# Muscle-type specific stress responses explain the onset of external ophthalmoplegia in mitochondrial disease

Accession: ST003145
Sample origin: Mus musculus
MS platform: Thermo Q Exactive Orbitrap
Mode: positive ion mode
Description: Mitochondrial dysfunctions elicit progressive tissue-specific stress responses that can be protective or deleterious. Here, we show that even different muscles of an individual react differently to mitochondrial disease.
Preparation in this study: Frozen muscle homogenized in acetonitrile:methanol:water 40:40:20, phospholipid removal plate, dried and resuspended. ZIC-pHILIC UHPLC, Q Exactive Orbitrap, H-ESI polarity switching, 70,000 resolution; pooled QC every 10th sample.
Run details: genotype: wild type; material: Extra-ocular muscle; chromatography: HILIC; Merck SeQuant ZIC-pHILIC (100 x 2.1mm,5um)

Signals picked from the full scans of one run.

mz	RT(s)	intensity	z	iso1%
204.098	602	2.6e5	-	-
118.082	602	2.5e5	-	-
164.067	602	2.4e5	-	-
220.093	602	1.9e5	-	-
148.060	602	1.4e5	-	-
141.113	602	1.0e5	-	-
119.090	603	1.7e6	-	-
82.053	603	1.0e6	-	-
100.076	603	6.5e5	-	-
163.082	603	3.2e5	-	-
272.134	603	3.0e5	-	-
103.050	603	2.3e5	-	-
293.063	603	2.2e5	-	-
112.087	603	1.1e5	-	-
188.128	603	1.1e5	-	-
290.134	604	5.9e5	1	17
178.107	604	3.5e5	-	-
124.087	604	2.7e5	-	-
118.091	604	2.4e5	-	-
234.077	604	2.2e5	-	-
290.182	604	2.2e5	-	-
671.262	604	2.1e5	-	-
150.058	604	1.8e5	-	-
133.032	604	1.8e5	-	-
284.197	604	1.5e5	-	-
60.058	604	1.3e5	-	-
300.165	604	1.3e5	-	-
380.112	604	1.1e5	-	-
441.138	604	9.3e4	-	-
351.158	605	7.9e5	1	17
550.235	605	6.2e5	1	26
250.051	605	3.6e5	-	-
320.091	605	2.8e5	-	-
205.068	605	2.6e5	-	-
174.149	605	2.3e5	-	-
60.045	605	1.8e5	-	-
209.154	605	1.6e5	-	-
172.097	605	1.5e5	-	-
172.133	605	1.4e5	-	-
182.024	605	1.3e5	-	-
165.076	605	1.2e5	-	-
453.137	605	1.2e5	-	-
344.146	605	1.0e5	-	-
218.138	605	1.0e5	-	-
221.042	605	9.5e4	-	-
166.086	606	6.9e5	-	-
176.092	606	4.9e5	-	-
109.075	606	1.4e5	-	-
143.107	606	1.2e5	-	-
96.068	607	5.5e5	-	-
132.065	607	4.8e5	-	-
241.154	607	3.4e5	-	-
205.107	607	2.1e5	-	-
159.051	607	1.8e5	-	-
169.086	607	1.7e5	-	-
128.057	607	1.6e5	-	-
213.015	607	9.8e4	-	-
256.092	609	6.0e5	-	-
301.068	609	3.9e5	-	-
279.085	609	3.3e5	-	-
183.086	609	2.9e5	-	-
241.232	609	2.7e5	-	-
187.096	609	2.1e5	-	-
389.104	609	2.0e5	-	-
283.058	609	1.5e5	-	-
141.582	609	1.3e5	-	-
196.170	609	1.1e5	-	-
241.142	610	1.9e6	-	-
241.119	610	1.5e6	-	-
168.113	610	7.3e5	-	-
263.111	610	5.3e5	-	-
95.060	610	3.7e5	-	-
541.190	610	2.0e5	-	-
223.119	610	1.1e5	-	-
121.570	611	7.4e5	-	-
179.129	611	1.6e5	-	-
256.165	611	1.2e5	-	-
167.090	611	1.1e5	-	-
144.138	611	9.8e4	-	-
452.217	612	2.2e6	1	19
481.251	612	1.9e6	1	22
197.140	612	1.7e6	1	10
134.081	612	1.2e6	-	-
153.066	612	3.7e5	-	-
60.281	612	2.9e5	-	-
180.113	612	2.7e5	-	-
194.092	612	2.4e5	-	-
117.066	612	1.9e5	-	-
126.103	612	1.7e5	-	-
434.207	612	1.0e5	-	-
224.103	613	6.6e5	-	-
189.087	613	2.3e5	-	-
241.527	613	1.5e5	-	-
141.091	613	1.1e5	-	-
72.044	613	9.7e4	-	-
109.076	614	2.6e5	-	-
198.097	614	2.3e5	-	-
84.044	614	2.0e5	-	-
189.076	614	1.8e5	-	-
317.193	614	1.8e5	-	-
